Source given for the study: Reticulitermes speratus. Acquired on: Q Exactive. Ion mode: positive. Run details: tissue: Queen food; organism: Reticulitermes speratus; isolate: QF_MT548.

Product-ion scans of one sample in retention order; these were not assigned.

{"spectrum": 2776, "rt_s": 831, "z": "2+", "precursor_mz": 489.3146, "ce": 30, "mass": [73.0292,77.1635,78.9782,80.0554,80.7089,85.4086,87.0448,89.0605,91.5932,102.0676,106.2709,122.8402,133.0864,177.1122,193.3001,196.0398,216.0074,245.4669,439.2380,631.5813,689.2101], "relInt": [10,9,9,16,10,9,13,100,46,12,9,10,70,42,9,10,10,10,13,10,12]}

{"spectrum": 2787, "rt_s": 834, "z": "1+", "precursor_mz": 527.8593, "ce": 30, "mass": [53.7548,53.9796,55.3357,80.0767,91.5897,91.5955,96.0579,124.2899,125.7244], "relInt": [35,38,40,43,100,91,54,40,54]}

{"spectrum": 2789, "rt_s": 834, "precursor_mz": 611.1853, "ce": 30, "mass": [73.0475,91.0582,111.9744,158.9143,167.0559,221.0857,239.0951,240.0966,259.8259,285.0089,286.0087,287.0090,299.0614,300.0622,301.0605,355.0706,356.0718,357.0667,357.1102,418.9967], "relInt": [34,79,10,11,33,15,64,13,9,51,17,11,50,23,13,100,45,30,9,16]}

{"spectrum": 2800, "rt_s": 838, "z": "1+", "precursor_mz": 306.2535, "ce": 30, "mass": [69.0708,70.0741,111.1175,112.1208,113.1240,200.1730], "relInt": [39,17,100,83,8,8]}

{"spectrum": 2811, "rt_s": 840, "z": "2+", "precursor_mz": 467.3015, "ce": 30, "mass": [73.0292,80.0551,87.0449,89.0605,91.5926,102.0682,124.0814,133.0863,149.1177,177.1118,221.2950,324.1690], "relInt": [8,12,15,100,23,14,9,79,6,31,6,7]}

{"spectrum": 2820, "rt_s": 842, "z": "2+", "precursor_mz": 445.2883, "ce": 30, "mass": [65.9424,69.8844,80.0555,80.0601,89.0605,90.0642,90.6676,91.0584,91.5908,91.5959,102.0683,105.6966,133.0863,155.0980,173.5082,177.1127,203.1285,252.5820,257.0108,288.7558,354.8466,378.2437,381.7998,448.9523,517.9478,551.0413,616.3482], "relInt": [6,5,10,5,100,7,6,7,19,7,18,6,84,7,7,25,9,6,6,7,8,7,8,7,7,9,8]}

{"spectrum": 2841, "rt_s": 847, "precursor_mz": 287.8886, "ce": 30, "mass": [69.0707,111.1174,112.1207], "relInt": [54,100,11]}

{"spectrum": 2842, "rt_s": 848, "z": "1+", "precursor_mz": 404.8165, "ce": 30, "mass": [112.0225,122.9247,218.9912,219.0132,223.0651,336.8033], "relInt": [68,88,63,62,68,100]}

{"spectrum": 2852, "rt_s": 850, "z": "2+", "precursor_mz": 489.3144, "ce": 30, "mass": [73.0288,80.0548,87.0447,89.0606,91.5920,93.1717,101.4463,133.0866,137.1504,142.4639,177.1123,333.4451,340.2073,433.3904,517.7016,639.6393,697.9824,957.1848], "relInt": [11,13,15,100,39,7,8,63,8,9,17,9,8,9,9,11,10,10]}

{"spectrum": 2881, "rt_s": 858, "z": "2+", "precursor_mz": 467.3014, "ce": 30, "mass": [70.1716,73.0288,79.1067,80.0551,87.0446,89.0605,90.5055,91.5938,102.0679,107.0708,124.0807,133.0864,134.0893,155.0989,177.1125,199.1246,439.2762,596.7888,854.5593], "relInt": [4,6,4,7,13,100,4,19,18,6,7,74,6,6,25,6,6,6,6]}

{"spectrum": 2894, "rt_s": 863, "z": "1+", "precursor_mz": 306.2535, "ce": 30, "mass": [69.0707,70.0741,111.1175,112.1208,113.1241,200.1733], "relInt": [39,16,100,84,8,7]}

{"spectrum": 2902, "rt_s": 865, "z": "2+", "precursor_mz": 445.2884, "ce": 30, "mass": [64.2943,64.3055,65.7672,69.0706,76.0896,80.0551,87.0446,89.0605,91.5897,91.5956,91.7703,96.9013,102.6726,121.5607,122.9253,124.0810,133.0863,177.1119,198.2627,210.3642,221.1385,384.5404,385.1741,768.2142], "relInt": [7,7,6,8,7,7,7,93,18,13,7,8,7,8,8,12,100,20,8,8,11,10,9,10]}

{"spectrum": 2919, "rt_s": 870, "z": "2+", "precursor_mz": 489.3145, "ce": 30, "mass": [87.0451,89.0606,91.5941,102.0681,133.0861,157.6958,177.1122,189.9472,189.9650,217.4989,271.0863,313.7795,450.4112,783.8503], "relInt": [14,100,33,18,84,8,24,8,12,10,9,10,9,12]}

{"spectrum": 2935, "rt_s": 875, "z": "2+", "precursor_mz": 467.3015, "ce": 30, "mass": [73.0290,75.8563,77.5808,80.0552,87.0446,88.9960,89.0606,91.5948,93.7618,99.8550,102.0682,118.1820,133.0863,134.0893,177.1125,221.1393,243.0154,353.8242,377.4210,651.1415], "relInt": [10,6,5,15,11,6,100,8,7,5,14,6,81,8,37,9,7,6,9,8]}

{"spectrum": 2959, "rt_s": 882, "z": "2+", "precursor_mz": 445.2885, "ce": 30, "mass": [65.1745,73.0290,76.7635,79.8478,80.0550,87.0449,89.0606,91.5898,91.5946,102.0684,133.0864,152.8692,155.0995,162.8046,177.1125,185.2233,200.6704,283.1787,336.8023,568.7283], "relInt": [6,12,8,7,11,9,100,9,11,13,69,7,7,7,34,8,7,8,13,9]}

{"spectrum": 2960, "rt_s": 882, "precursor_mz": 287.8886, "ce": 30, "mass": [69.0707,70.0741,111.1174,112.1207], "relInt": [54,5,100,13]}

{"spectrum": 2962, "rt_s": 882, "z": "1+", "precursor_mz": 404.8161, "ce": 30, "mass": [110.9706,145.9947,149.0229,284.1299], "relInt": [100,90,98,91]}

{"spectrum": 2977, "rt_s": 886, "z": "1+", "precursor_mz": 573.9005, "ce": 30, "mass": [71.9971,107.0823,168.0697,297.9055,336.3421,408.7904,546.4503], "relInt": [67,63,77,81,100,80,80]}

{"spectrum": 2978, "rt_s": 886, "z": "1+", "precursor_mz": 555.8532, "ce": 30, "mass": [60.9538,76.0642,227.9552,305.2690,374.3000,483.3543], "relInt": [66,77,93,93,100,91]}

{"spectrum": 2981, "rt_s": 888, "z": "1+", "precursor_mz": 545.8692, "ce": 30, "mass": [55.0680,108.0122,120.8644,130.0098,142.1781,280.9449,409.7007], "relInt": [62,80,83,100,81,92,93]}

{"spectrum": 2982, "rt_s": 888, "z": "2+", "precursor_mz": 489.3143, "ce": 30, "mass": [73.0293,87.0450,89.0605,91.5896,91.5944,100.2740,102.0682,133.0864,159.8919,177.1124,265.1628,404.3941,422.6253,824.6253], "relInt": [9,16,100,7,17,8,13,78,8,33,9,7,8,8]}

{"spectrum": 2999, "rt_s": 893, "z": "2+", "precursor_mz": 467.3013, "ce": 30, "mass": [80.0554,85.5473,87.0449,89.0606,91.5924,102.0685,124.0810,133.0862,135.8952,152.7943,155.0985,177.1127], "relInt": [10,5,16,100,11,11,12,100,6,6,8,27]}

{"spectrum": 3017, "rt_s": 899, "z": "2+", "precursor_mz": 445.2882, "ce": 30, "mass": [73.0292,87.0449,89.0605,90.0637,91.4388,91.5950,92.9512,101.4295,102.0682,126.0170,131.9521,133.0863,142.9341,146.0948,147.7105,175.0974,177.1125,203.1291,293.3730,359.0305,364.9226,423.8517,450.2797,491.2199,574.4401,633.7864], "relInt": [11,12,100,10,9,28,8,10,16,8,9,90,10,8,8,9,33,12,11,11,10,11,12,11,10,10]}

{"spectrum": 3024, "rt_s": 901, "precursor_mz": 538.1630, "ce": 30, "mass": [55.9504,91.0580,135.9408,146.0980,149.0457,167.0560,168.0558,169.0529,223.0642,239.0963,299.0618,300.0633,301.0585,342.1414,346.9751,347.9793,361.0251,417.0355,512.3324], "relInt": [10,33,13,11,13,53,12,18,18,16,100,95,82,15,21,14,13,28,17]}

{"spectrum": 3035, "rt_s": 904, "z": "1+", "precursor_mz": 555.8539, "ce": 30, "mass": [91.5894,91.5945,101.9006,148.3377,151.5351,171.1727,345.1583], "relInt": [50,100,44,44,55,47,47]}

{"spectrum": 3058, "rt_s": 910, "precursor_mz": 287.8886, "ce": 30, "mass": [69.0707,111.1174,112.1207], "relInt": [52,100,11]}

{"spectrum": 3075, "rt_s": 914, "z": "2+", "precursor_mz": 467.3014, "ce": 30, "mass": [66.7623,68.1079,70.1119,73.0290,80.0554,87.0445,89.0605,91.5910,102.7224,122.9252,124.0812,131.0709,133.0864,149.1179,177.1124,199.1239,221.1384,871.9517], "relInt": [6,6,6,10,12,19,100,24,8,11,8,9,74,8,29,7,9,7]}

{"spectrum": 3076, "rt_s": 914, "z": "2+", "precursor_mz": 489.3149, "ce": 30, "mass": [73.0292,80.0551,85.0457,87.0447,89.0605,91.5926,98.7378,102.0680,119.4793,133.0861,134.0906,177.1124,177.5578,188.9183,191.6887,196.1628,281.1937,328.9149], "relInt": [9,16,9,14,100,22,8,19,8,73,9,51,9,9,9,9,10,10]}

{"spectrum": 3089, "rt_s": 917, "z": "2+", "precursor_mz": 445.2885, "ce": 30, "mass": [63.8234,66.2509,73.0292,80.0557,86.0038,87.0447,89.0605,91.4078,91.5889,91.5948,102.0683,124.7960,133.0863,177.1118,203.1284,359.0254,363.7893,741.9031,780.0192,786.1589,835.9805], "relInt": [7,6,12,12,6,13,100,7,15,16,21,8,78,18,10,9,11,11,12,10,11]}

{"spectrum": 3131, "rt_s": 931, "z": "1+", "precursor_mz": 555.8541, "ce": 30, "mass": [63.3855,78.8830,91.5910,91.5971,92.2848,116.4553,120.2085,120.6745,132.7021,134.6511,182.6196,209.1860,268.0014,345.6025], "relInt": [25,22,100,48,27,25,30,25,26,28,25,28,30,31]}

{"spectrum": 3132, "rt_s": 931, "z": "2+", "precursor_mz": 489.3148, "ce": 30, "mass": [68.5041,70.0843,71.2591,73.0292,73.6672,76.2540,80.0550,87.0448,89.0605,91.5929,102.0679,122.9246,124.0807,133.0862,133.2906,134.0902,155.0997,159.2030,177.1124,221.1385,240.7514,530.3795,693.6125,832.9042,875.8264], "relInt": [6,7,7,12,8,6,14,13,100,16,15,9,14,77,8,9,11,7,23,9,8,9,9,8,10]}

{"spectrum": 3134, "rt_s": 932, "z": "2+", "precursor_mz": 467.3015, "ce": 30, "mass": [65.9802,66.5655,73.0292,80.0554,81.0812,87.0449,89.0606,91.5936,94.8797,96.2162,100.9080,102.0684,104.1383,113.1534,131.0712,133.0861,149.6855,150.2442,155.0999,159.9788,177.1120,221.1384,225.9908,291.5290,294.5607,504.7686,921.4420], "relInt": [5,4,8,15,5,11,100,22,5,5,5,12,5,5,6,83,6,6,9,6,27,8,5,6,6,6,7]}

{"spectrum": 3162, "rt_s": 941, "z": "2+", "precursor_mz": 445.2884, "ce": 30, "mass": [78.3261,80.0556,84.8159,87.0450,89.0605,90.0636,91.5896,91.5948,97.2901,102.0682,104.9299,121.3410,133.0861,149.1164,177.1126,219.1241,247.2307,448.9028,681.8589,720.3515], "relInt": [9,12,8,8,100,11,13,19,9,14,9,10,79,10,19,11,11,10,12,10]}

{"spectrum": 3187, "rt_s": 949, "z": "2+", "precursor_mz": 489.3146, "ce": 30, "mass": [83.6851,87.0446,89.0604,91.5906,91.5957,113.7126,124.0802,133.0862,172.7104,177.1132,199.2952,221.1383,302.7863,658.4215,915.8028], "relInt": [10,15,100,16,25,12,13,88,12,37,12,15,12,14,14]}

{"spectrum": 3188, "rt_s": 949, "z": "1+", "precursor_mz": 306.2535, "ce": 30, "mass": [69.0707,70.0741,111.1175,112.1208,113.1240,199.1695,200.1732], "relInt": [38,16,100,82,9,4,9]}

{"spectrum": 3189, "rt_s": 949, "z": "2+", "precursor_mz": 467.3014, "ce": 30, "mass": [65.7086,73.0293,78.9976,80.0552,87.0445,89.0606,89.1533,91.5921,100.9836,102.0684,124.0815,133.0863,137.2240,164.1057,168.1777,177.1125,221.1396,469.4728,682.6005], "relInt": [4,10,4,14,9,100,5,23,6,10,11,76,6,7,6,28,13,6,7]}

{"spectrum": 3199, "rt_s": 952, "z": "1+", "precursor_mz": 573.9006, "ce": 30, "mass": [52.1333,54.5349,77.4652,77.4705,77.8553,91.5913,102.5428,328.1979,340.6935], "relInt": [18,17,22,22,21,100,26,26,26]}

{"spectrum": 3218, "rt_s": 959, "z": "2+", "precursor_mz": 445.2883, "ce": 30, "mass": [87.0446,89.0606,91.5903,101.0146,102.0678,118.0674,125.7668,133.0864,149.1180,154.9882,168.9019,177.1126,185.1177,199.1732,203.1281,206.6621,209.9578,214.2841,312.8232,325.8784,359.0286,450.1503,782.1443,799.4846], "relInt": [9,100,16,8,10,7,7,88,9,9,8,31,8,10,12,8,8,8,9,9,13,9,9,13]}

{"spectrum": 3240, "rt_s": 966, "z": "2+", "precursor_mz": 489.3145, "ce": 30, "mass": [73.0292,75.2203,77.0906,80.7405,80.7464,80.7572,82.4965,86.6291,87.0443,87.2447,89.0607,91.5929,93.6392,97.7411,102.0676,110.7098,133.0864,142.3855,177.1123,235.4695,264.0320,304.8090,335.8162,549.4011], "relInt": [13,10,10,11,11,13,11,11,16,9,100,45,10,11,10,11,83,12,30,11,13,12,11,16]}

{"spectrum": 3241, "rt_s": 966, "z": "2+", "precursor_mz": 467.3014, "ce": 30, "mass": [73.0291,73.0655,80.0552,87.0445,89.0604,90.0635,91.5938,102.0682,102.3166,124.0816,124.1736,126.3821,133.0862,134.0890,155.0991,175.4361,177.1126,207.7658,221.1393,795.6656], "relInt": [12,7,11,12,100,8,13,7,5,10,6,5,71,10,8,6,35,5,8,7]}

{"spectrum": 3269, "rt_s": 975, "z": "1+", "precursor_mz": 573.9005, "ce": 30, "mass": [86.9303,146.8203,166.8986,171.1409,214.1120,224.0916,337.1573,356.8106,378.6726], "relInt": [79,82,86,85,78,81,83,82,100]}

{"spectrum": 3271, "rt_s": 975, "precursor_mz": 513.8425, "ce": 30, "mass": [52.7760,58.4024,69.1418,71.8762,91.5925,98.0162,98.4016,102.6173,105.3759,172.6487,249.7120,307.1558], "relInt": [32,36,39,37,100,38,38,44,42,44,43,42]}

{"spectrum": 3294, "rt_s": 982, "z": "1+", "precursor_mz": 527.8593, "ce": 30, "mass": [72.0062,112.9603,115.1037,128.8935,394.2090], "relInt": [72,95,88,79,100]}

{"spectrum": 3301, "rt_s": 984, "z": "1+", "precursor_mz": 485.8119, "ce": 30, "mass": [53.0893,65.8331,66.1218,78.3726,91.5939,116.0152,263.4141,380.7034], "relInt": [16,18,18,18,100,26,22,21]}

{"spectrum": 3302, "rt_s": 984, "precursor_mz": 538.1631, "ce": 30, "mass": [73.0473,91.0581,149.0449,167.0553,168.0570,185.0396,223.0633,225.0418,239.0945,283.0503,299.0625,300.0623,301.0607,314.2080,360.0304,361.0306,417.0344,477.1567], "relInt": [10,32,19,79,18,10,29,12,17,14,100,100,81,12,15,18,22,12]}

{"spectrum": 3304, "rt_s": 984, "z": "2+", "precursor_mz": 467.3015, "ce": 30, "mass": [73.0292,80.0551,87.0448,89.0605,91.5915,101.0708,102.0682,107.0711,124.0808,133.0863,134.0897,155.0999,177.1122,206.5370,208.7565,221.1392,238.3744,244.6058,281.1416,367.2522,409.5580,494.2010], "relInt": [7,11,9,100,13,4,7,4,5,77,5,7,29,4,4,6,4,5,6,5,5,5]}

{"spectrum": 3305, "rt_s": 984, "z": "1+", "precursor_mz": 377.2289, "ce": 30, "mass": [57.0708,57.9815,84.0763,139.1544,156.1388,294.9377], "relInt": [100,14,15,18,70,17]}

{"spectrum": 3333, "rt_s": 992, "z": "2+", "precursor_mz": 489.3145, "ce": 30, "mass": [68.8972,73.0293,87.0448,89.0608,91.5903,91.5952,102.0680,108.7704,111.2056,124.0809,131.0700,133.0863,176.5785,177.1127,199.1275,391.5594,824.6854,946.8917], "relInt": [9,15,19,100,15,15,15,10,9,12,12,96,10,42,10,10,12,13]}

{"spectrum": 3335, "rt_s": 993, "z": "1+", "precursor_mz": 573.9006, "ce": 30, "mass": [91.5902,91.5960,93.3631,120.6216,125.9327,157.4053,482.7904,543.6013], "relInt": [85,100,38,44,40,47,58,49]}

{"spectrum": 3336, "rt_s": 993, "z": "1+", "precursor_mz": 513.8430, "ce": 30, "mass": [52.5896,54.4548,54.6285,59.8329,67.6514,76.7465,89.9824,91.5920,139.6030,283.2013,480.1156], "relInt": [15,19,16,21,18,21,22,100,23,23,22]}

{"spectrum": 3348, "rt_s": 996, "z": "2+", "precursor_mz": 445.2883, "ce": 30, "mass": [73.0293,76.0742,80.0550,87.0449,87.7420,89.0605,90.0637,91.5900,91.5962,99.9195,117.0905,124.0806,124.5836,133.0859,144.9060,177.1127,199.1239,203.1279,226.1261,245.0481,256.2233,359.0294,365.2302,378.8532,414.1533,481.5732,521.7086,616.1840], "relInt": [8,8,13,10,7,100,9,35,20,7,7,12,10,68,8,30,10,9,9,8,8,9,8,8,8,8,9,8]}
